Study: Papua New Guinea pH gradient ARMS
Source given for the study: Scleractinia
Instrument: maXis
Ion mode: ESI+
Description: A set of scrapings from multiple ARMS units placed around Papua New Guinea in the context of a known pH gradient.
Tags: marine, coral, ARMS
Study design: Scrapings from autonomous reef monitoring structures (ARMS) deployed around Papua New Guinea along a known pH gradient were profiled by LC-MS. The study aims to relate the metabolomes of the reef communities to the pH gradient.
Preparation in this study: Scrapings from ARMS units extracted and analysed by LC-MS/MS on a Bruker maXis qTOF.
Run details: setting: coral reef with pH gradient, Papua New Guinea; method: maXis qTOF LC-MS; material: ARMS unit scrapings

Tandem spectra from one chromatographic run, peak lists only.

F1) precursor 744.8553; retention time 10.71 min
**intense, >20%** 226.953, 265.967, 294.933, 333.956, 336.922, 362.926, 363.932, 404.914, 430.905, 445.183, 469.922, 472.896, 498.938, 511.877, 540.883, 542.928, 598.487, 606.905, 608.896, 647.875
**moderate, 5-20%** 251.167, 401.223, 473.904, 474.952, 475.005, 479.976, 582.874, 608.867

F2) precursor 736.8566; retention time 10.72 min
**intense, >20%** 226.953, 430.912
**moderate, 5-20%** 136.010, 158.966, 158.984, 203.893, 294.932, 295.937, 311.011, 362.930, 363.935, 378.911, 393.921, 437.194, 447.899, 461.906, 469.948, 494.481, 494.565, 495.567, 533.272, 537.010, 551.271, 566.905, 634.862, 634.893, 673.900, 702.859

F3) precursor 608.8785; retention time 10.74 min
**intense, >20%** 200.951, 226.953, 265.966, 268.948, 336.931, 336.977, 430.906
**moderate, 5-20%** 175.953, 197.978, 235.144, 270.985, 334.938, 337.950, 362.928, 387.169, 393.298, 402.312, 403.951, 404.922, 406.948, 447.917, 447.963, 465.979, 473.922, 474.186, 534.855, 582.866, 605.418

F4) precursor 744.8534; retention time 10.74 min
**intense, >20%** 158.967, 200.955, 226.952, 336.932, 362.936, 404.910, 430.917, 469.925, 472.910, 540.909
**moderate, 5-20%** 208.946, 217.093, 228.957, 263.163, 268.938, 270.988, 333.941, 337.936, 413.268, 439.871, 473.913, 474.902, 494.592, 498.910, 540.885, 586.315, 608.877, 608.886

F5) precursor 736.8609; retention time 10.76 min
**intense, >20%** 158.963, 217.099, 226.952, 227.953, 294.941, 362.928, 363.946, 430.919, 442.315, 498.909, 634.889, 702.870
**moderate, 5-20%** 232.135, 247.932, 259.922, 270.972, 366.273, 367.165, 376.081, 394.874, 404.919, 431.924, 494.563, 528.869, 534.827, 626.817, 650.792, 670.809

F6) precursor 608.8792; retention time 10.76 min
**intense, >20%** 200.952, 226.949
**moderate, 5-20%** 158.969, 174.939, 200.982, 201.956, 227.961, 239.975, 242.937, 265.966, 267.074, 268.928, 271.976, 291.137, 300.902, 333.137, 336.927, 343.183, 355.326, 362.924, 377.274, 380.016, 381.927, 430.921, 443.945, 471.261, 488.951, 606.419

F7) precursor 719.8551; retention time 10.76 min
**intense, >20%** 200.958, 226.953, 242.923, 243.942, 446.898, 494.560, 517.191
**moderate, 5-20%** 94.035, 256.959, 263.199, 294.935, 311.925, 336.932, 354.861, 362.927, 365.173, 386.265, 404.919, 414.271, 420.867, 447.905, 514.900, 515.888, 517.010, 532.859, 540.905, 582.874, 717.565

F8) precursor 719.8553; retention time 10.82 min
**intense, >20%** 200.960, 226.952, 242.921, 244.947, 265.963, 310.929, 336.932, 354.899, 362.936, 363.210, 378.903, 430.914
**moderate, 5-20%** 244.921, 245.064, 257.068, 264.932, 267.293, 311.008, 339.235, 381.294, 404.919, 406.912, 446.897, 447.919, 473.909, 541.406, 674.852, 717.543

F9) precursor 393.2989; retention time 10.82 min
**intense, >20%** 120.007, 142.937, 149.022, 159.135, 173.069, 189.012, 189.053, 195.099, 265.104, 319.186, 334.287, 391.284

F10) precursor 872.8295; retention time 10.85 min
**intense, >20%** 226.953, 362.925, 430.921, 498.911, 566.893
**moderate, 5-20%** 216.924, 227.955, 295.942, 325.062, 328.371, 377.232, 520.591, 537.928, 566.858, 567.904, 572.986, 601.198, 635.876, 647.988, 667.155, 668.868, 703.856, 770.847, 804.573, 809.526, 859.002, 869.693, 869.856

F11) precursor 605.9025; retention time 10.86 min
**intense, >20%** 129.987, 158.966, 174.981, 200.953, 226.952, 265.963, 336.927, 362.931
**moderate, 5-20%** 150.125, 159.974, 197.975, 201.954, 256.972, 268.113, 268.951, 291.083, 298.921, 311.257, 331.223, 334.254, 340.255, 349.193, 366.906, 368.899, 378.904, 419.187, 603.386, 603.528

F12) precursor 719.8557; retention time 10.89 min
**intense, >20%** 226.951, 242.924, 243.943, 362.927
**moderate, 5-20%** 132.987, 198.948, 200.954, 227.948, 266.973, 294.937, 310.923, 311.959, 319.196, 361.036, 379.939, 380.953, 401.929, 431.066, 431.913, 434.896, 446.141, 447.908, 537.915, 540.910, 557.870, 566.891, 608.881, 716.626

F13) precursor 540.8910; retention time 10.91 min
**intense, >20%** 200.951, 201.959, 265.963, 270.981, 336.930
**moderate, 5-20%** 106.952, 129.990, 134.997, 140.149, 142.939, 158.964, 175.956, 226.950, 266.962, 268.936, 268.964, 362.926, 376.941, 379.907, 399.884, 404.911, 447.895, 455.223, 472.893, 473.297, 502.514, 538.591, 539.253

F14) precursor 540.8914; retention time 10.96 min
**intense, >20%** 158.963, 200.952, 226.952, 265.961, 297.175, 336.928, 337.931
**moderate, 5-20%** 133.980, 222.177, 228.959, 247.089, 261.110, 263.017, 267.963, 268.937, 268.968, 270.978, 307.144, 311.084, 362.929, 379.915, 382.187, 402.930, 404.906, 430.913, 474.809, 488.840, 539.293

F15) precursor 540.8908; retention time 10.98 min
**intense, >20%** 158.966, 200.953, 226.953, 242.932, 265.968, 266.962, 362.921, 404.919
**moderate, 5-20%** 129.993, 201.957, 202.990, 264.767, 268.938, 270.982, 282.335, 333.951, 336.932, 337.936, 352.828, 367.180, 379.923, 405.383, 446.876, 449.164, 483.549, 522.290, 538.579, 539.319

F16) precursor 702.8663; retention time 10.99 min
**intense, >20%** 226.951, 294.940, 362.926
**moderate, 5-20%** 158.965, 227.952, 363.931, 430.915
**faint, <5%** 379.918, 431.921

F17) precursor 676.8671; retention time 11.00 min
**intense, >20%** 158.961, 200.950, 226.950, 265.955, 336.925, 404.915, 430.916, 447.903, 540.887
**moderate, 5-20%** 135.004, 218.096, 250.152, 270.974, 294.938, 381.289, 401.942, 406.957, 408.815, 442.255, 459.889, 472.898, 474.294, 498.904, 502.892, 566.904, 571.027, 601.181, 673.552

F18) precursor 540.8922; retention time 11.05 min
**intense, >20%** 200.952, 226.952, 265.964, 270.979, 336.929
**moderate, 5-20%** 106.946, 129.988, 132.984, 158.964, 197.977, 227.951, 228.956, 242.925, 249.155, 282.318, 310.930, 311.934, 330.838, 337.937, 350.175, 380.940, 404.918, 408.197, 424.861, 430.916, 452.866, 492.566, 539.297

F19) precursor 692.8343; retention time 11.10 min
**intense, >20%** 158.967, 200.952, 226.951, 352.898, 362.928
**moderate, 5-20%** 107.043, 135.005, 216.921, 219.097, 227.222, 265.967, 268.935, 270.966, 301.144, 336.922, 354.890, 355.116, 363.927, 393.046, 418.927, 430.899, 430.929, 434.880, 486.987, 490.128, 628.111, 677.502, 689.531

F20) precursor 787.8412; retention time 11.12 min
**intense, >20%** 158.966, 226.952, 265.970, 362.925, 401.937, 430.919, 431.926, 605.936
**moderate, 5-20%** 122.096, 184.073, 216.921, 227.958, 245.940, 294.933, 310.925, 314.069, 373.235, 378.897, 447.904, 472.901, 488.877, 515.882, 556.875, 579.272, 703.893, 721.457, 723.870, 744.849

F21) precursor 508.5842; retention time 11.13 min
**intense, >20%** 226.954, 508.581
**moderate, 5-20%** 106.950, 129.986, 158.965, 167.004, 177.042, 200.958, 219.094, 235.122, 238.900, 243.940, 270.320, 274.957, 297.237, 302.215, 306.935, 311.148, 321.076, 371.168, 372.162, 389.164, 389.789, 412.022, 433.797, 460.210, 506.291
**faint, <5%** 350.339

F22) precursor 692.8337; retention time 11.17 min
**intense, >20%** 158.967, 200.951, 216.920, 226.953, 277.186, 336.931, 352.898, 430.908, 472.916
**moderate, 5-20%** 179.144, 218.927, 227.951, 244.019, 258.961, 267.970, 273.185, 353.918, 362.963, 390.843, 394.891, 404.920, 406.190, 431.931, 437.878, 504.847, 543.214, 593.450, 690.583

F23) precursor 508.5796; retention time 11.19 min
**intense, >20%** 508.583
**moderate, 5-20%** 106.957, 128.954, 158.967, 198.960, 226.953, 228.956, 238.962, 243.941, 247.138, 249.154, 256.259, 271.323, 317.922, 336.938, 373.201, 437.296, 438.225, 475.293, 477.361, 481.378, 503.940, 506.230, 506.342
**faint, <5%** 236.998, 310.932, 371.156

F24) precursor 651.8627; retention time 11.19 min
**intense, >20%** 226.953
**moderate, 5-20%** 106.951, 158.963, 200.948, 216.930, 242.927, 243.941, 245.224, 265.961, 292.134, 294.945, 310.921, 311.940, 315.125, 324.937, 328.239, 336.927, 353.926, 354.902, 362.918, 377.229, 393.303, 402.928, 430.931, 512.302, 530.933, 624.820, 641.798

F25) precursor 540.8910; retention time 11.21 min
**intense, >20%** 200.951, 226.951
**moderate, 5-20%** 129.990, 130.991, 135.006, 151.117, 158.966, 161.016, 173.054, 198.976, 230.918, 239.966, 242.935, 264.262, 265.960, 266.961, 267.059, 267.967, 268.945, 270.979, 310.913, 335.102, 365.231, 367.185, 389.982, 471.305, 493.562, 539.288

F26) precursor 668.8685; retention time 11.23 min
**intense, >20%** 158.965, 226.951, 362.930, 430.912, 498.919, 566.888, 634.867
**moderate, 5-20%** 90.976, 227.954, 227.974, 242.959, 255.978, 294.174, 294.932, 328.938, 336.923, 363.920, 396.846, 401.927, 430.984, 431.911, 432.922, 472.892, 475.909, 500.884, 635.831, 635.876, 666.637

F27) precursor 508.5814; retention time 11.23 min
**intense, >20%** 508.583
**moderate, 5-20%** 90.976, 107.974, 123.039, 140.957, 158.963, 226.957, 235.083, 235.126, 242.287, 242.932, 243.941, 244.264, 249.917, 264.929, 270.314, 273.948, 298.904, 315.153, 336.923, 451.301, 465.254, 476.269, 503.528, 504.717, 506.356
**faint, <5%** 174.952, 200.948

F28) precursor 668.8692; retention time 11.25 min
**intense, >20%** 226.951, 362.928, 430.914, 498.910, 634.880
**moderate, 5-20%** 106.947, 158.963, 227.955, 242.935, 259.930, 294.937, 328.932, 336.931, 393.224, 395.070, 396.887, 408.939, 431.920, 461.015, 464.885, 466.226, 499.891, 500.867, 518.846, 530.860, 566.886, 599.303, 603.496

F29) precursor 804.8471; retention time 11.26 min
**intense, >20%** 158.966, 226.952, 227.958, 265.974, 294.940, 362.933, 430.917, 432.921, 566.887, 634.877, 702.877, 770.839
**moderate, 5-20%** 106.951, 175.933, 298.038, 344.199, 381.090, 381.299, 420.882, 446.904, 472.899, 515.881, 567.889, 601.200, 635.884, 702.833, 774.814, 801.486

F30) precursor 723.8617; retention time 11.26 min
**intense, >20%** 158.968, 176.932, 226.951, 265.960, 362.922, 401.939, 430.905, 515.890, 685.437
**moderate, 5-20%** 227.959, 243.944, 244.922, 259.138, 265.183, 268.946, 281.147, 313.270, 336.937, 352.890, 381.284, 398.840, 404.925, 456.837, 469.916, 471.397, 570.865, 676.878, 721.577

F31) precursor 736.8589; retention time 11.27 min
**intense, >20%** 158.962, 226.953, 352.912, 362.925, 430.913, 498.906
**moderate, 5-20%** 160.913, 227.951, 270.993, 294.821, 294.942, 319.130, 362.968, 381.284, 446.904, 461.041, 465.217, 506.043, 515.909, 559.284, 566.890, 578.092, 634.882, 638.871, 685.266, 701.037, 702.170, 702.870

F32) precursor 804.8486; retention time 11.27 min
**intense, >20%** 226.954, 265.961, 362.928, 430.918, 498.904, 634.885
**moderate, 5-20%** 106.949, 152.977, 158.967, 228.949, 294.944, 295.153, 300.083, 407.323, 432.912, 447.093, 499.937, 529.998, 531.874, 537.917, 540.876, 566.895, 567.880, 601.859, 636.873, 667.158, 668.861, 770.866

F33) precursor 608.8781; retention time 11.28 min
**intense, >20%** 158.967, 200.953, 226.953, 336.930, 362.923
**moderate, 5-20%** 129.984, 177.012, 201.955, 202.960, 202.986, 227.950, 249.188, 252.878, 265.108, 265.960, 268.962, 270.980, 283.267, 284.289, 310.932, 325.077, 352.146, 363.929, 404.908, 454.204, 510.867, 551.270, 567.470

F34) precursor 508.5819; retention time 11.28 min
**intense, >20%** 158.965, 508.583
**moderate, 5-20%** 138.059, 162.941, 171.972, 178.915, 200.961, 223.129, 226.950, 239.034, 243.951, 247.057, 247.160, 254.253, 270.327, 275.206, 284.108, 294.937, 301.211, 316.799, 336.128, 371.161, 395.212, 437.347, 439.367, 445.349, 448.353, 506.343

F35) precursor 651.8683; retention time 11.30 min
**intense, >20%** 158.971, 226.952, 243.947, 265.964, 362.922, 447.274
**moderate, 5-20%** 99.078, 132.990, 227.953, 228.942, 242.929, 244.953, 266.019, 315.037, 325.116, 332.906, 336.912, 336.927, 336.935, 379.920, 423.887, 430.913, 435.301, 457.305, 458.322, 469.924, 536.865, 545.304

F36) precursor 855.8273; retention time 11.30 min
**intense, >20%** 150.128, 158.967, 226.955, 227.949, 362.928, 430.919, 446.877, 447.904, 498.898, 853.729
**moderate, 5-20%** 270.986, 294.927, 319.194, 401.925, 437.092, 448.951, 457.373, 469.933, 509.195, 514.946, 515.889, 528.917, 539.922, 579.317, 583.881, 601.497, 651.866, 777.091

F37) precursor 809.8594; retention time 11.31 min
**intense, >20%** 226.952, 265.981, 362.924, 401.937, 404.912, 430.918, 469.927, 472.908, 498.903
**moderate, 5-20%** 158.962, 197.973, 242.935, 243.932, 265.958, 294.940, 321.156, 338.932, 378.903, 402.952, 431.913, 432.937, 473.917, 566.898, 567.873, 674.787, 676.489, 677.851, 718.842

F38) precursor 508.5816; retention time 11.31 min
**intense, >20%** 158.963, 200.949, 508.586
**moderate, 5-20%** 130.994, 135.001, 140.964, 171.002, 175.951, 206.051, 226.953, 239.960, 242.954, 248.937, 249.166, 253.096, 270.308, 277.130, 284.863, 309.155, 318.196, 329.249, 371.164, 383.151, 451.273, 505.362, 506.150, 506.235, 506.423

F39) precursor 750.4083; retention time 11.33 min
**intense, >20%** 226.949, 709.381, 710.381, 711.381
**moderate, 5-20%** 135.003, 158.968, 200.951, 294.947, 362.907, 362.934, 406.945, 412.148, 418.964, 430.925, 470.925, 480.928, 536.302, 537.911, 568.878, 624.874, 626.846, 685.399, 710.117, 712.386, 713.361, 718.478, 721.891, 748.511

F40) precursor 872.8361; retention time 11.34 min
**intense, >20%** 226.951, 362.928, 430.907, 498.897, 634.859, 770.842
**moderate, 5-20%** 63.051, 158.966, 214.948, 227.948, 228.987, 270.975, 453.201, 530.866, 530.953, 547.544, 566.891, 608.887, 652.035, 702.844, 736.047, 738.316, 801.673, 805.594, 808.607, 831.270, 838.810, 869.719

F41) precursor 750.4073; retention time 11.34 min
**intense, >20%** 226.952, 709.379, 710.379, 711.377
**moderate, 5-20%** 129.986, 200.951, 270.975, 286.958, 294.942, 310.134, 336.926, 362.930, 379.097, 379.353, 401.936, 409.996, 420.881, 443.944, 504.944, 530.857, 566.887, 615.885, 616.508, 647.890, 696.335, 712.383, 712.442, 714.422

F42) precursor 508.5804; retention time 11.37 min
**intense, >20%** 508.576
**moderate, 5-20%** 123.038, 132.991, 135.014, 136.008, 158.963, 159.966, 175.133, 203.098, 217.002, 226.945, 231.929, 255.255, 265.960, 270.323, 278.110, 313.187, 323.262, 336.097, 371.155, 382.296, 426.836, 465.180, 485.270, 489.267, 491.224
**faint, <5%** 362.273, 439.369

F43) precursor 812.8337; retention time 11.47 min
**intense, >20%** 150.130, 193.089, 226.954, 294.934, 401.941, 430.920, 469.930, 472.909, 540.898, 566.922
**moderate, 5-20%** 181.923, 200.959, 244.922, 265.964, 409.109, 432.913, 441.331, 453.212, 459.906, 469.979, 474.956, 542.933, 583.887, 608.883, 608.941, 693.837, 702.899, 721.878

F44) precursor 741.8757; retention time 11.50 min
**intense, >20%** 158.962, 200.955, 226.954, 265.966, 294.937, 336.931, 379.917, 404.907, 433.229
**moderate, 5-20%** 129.986, 150.127, 167.007, 198.959, 221.135, 227.871, 242.928, 327.903, 338.931, 401.920, 405.921, 437.194, 469.934, 507.179, 514.904, 534.939, 660.822, 702.052, 739.445

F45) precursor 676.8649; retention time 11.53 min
**intense, >20%** 200.952, 226.950, 265.961, 336.924, 362.921, 401.930, 402.926, 404.913, 430.912, 447.899, 469.934, 472.904
**moderate, 5-20%** 129.990, 158.968, 197.972, 242.925, 243.952, 268.938, 270.985, 272.973, 294.950, 311.931, 405.940, 437.302, 472.973, 502.889, 540.886, 608.872

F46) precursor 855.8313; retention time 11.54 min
**intense, >20%** 226.951, 243.939, 362.927, 430.917, 446.889, 472.892, 498.891, 583.998, 853.721
**moderate, 5-20%** 160.962, 228.962, 270.981, 294.932, 375.938, 379.911, 395.305, 404.922, 438.168, 444.888, 447.899, 457.839, 556.874, 566.870, 582.885, 653.866, 702.883, 852.212, 854.157

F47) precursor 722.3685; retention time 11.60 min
**intense, >20%** 226.953, 294.931, 362.921, 404.907, 430.911, 430.959, 447.898, 448.911, 515.890, 566.877, 634.869, 702.873
**moderate, 5-20%** 135.000, 158.954, 200.943, 227.965, 242.916, 366.209, 446.890, 449.004, 449.831, 459.946, 475.956, 498.891, 588.249, 605.911, 624.903, 720.484

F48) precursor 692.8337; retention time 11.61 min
**intense, >20%** 200.954, 216.921, 218.920, 226.954, 336.925, 352.899, 362.925, 472.897
**moderate, 5-20%** 129.995, 141.169, 158.964, 227.958, 235.104, 270.985, 286.908, 298.914, 363.942, 375.923, 412.196, 419.061, 420.884, 502.872, 544.875, 557.499, 564.944, 676.885, 689.426, 690.540

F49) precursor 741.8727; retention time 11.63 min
**intense, >20%** 200.951, 226.952, 265.962, 336.928, 401.933, 404.917, 431.214, 433.228, 498.916, 739.453
**moderate, 5-20%** 158.969, 246.009, 268.938, 268.943, 284.919, 299.003, 301.220, 313.270, 314.282, 402.945, 420.890, 430.912, 431.165, 432.208, 434.259, 537.910, 583.882, 739.226

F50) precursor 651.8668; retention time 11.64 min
**intense, >20%** 158.965, 200.950, 226.952, 242.923, 243.941
**moderate, 5-20%** 174.935, 244.930, 244.986, 265.957, 265.986, 266.977, 270.972, 311.018, 336.946, 378.923, 379.911, 380.350, 380.957, 383.076, 401.941, 401.973, 403.350, 411.178, 449.282, 451.288, 481.258, 540.882, 648.560

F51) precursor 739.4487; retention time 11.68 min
**intense, >20%** 158.963, 226.951, 362.925, 430.917, 739.456
**moderate, 5-20%** 227.962, 265.965, 311.256, 313.276, 337.932, 361.907, 363.928, 383.150, 384.105, 401.946, 433.241, 440.940, 447.913, 462.862, 472.909, 567.901, 603.254, 608.864, 634.885, 635.877, 638.831, 728.821, 736.972
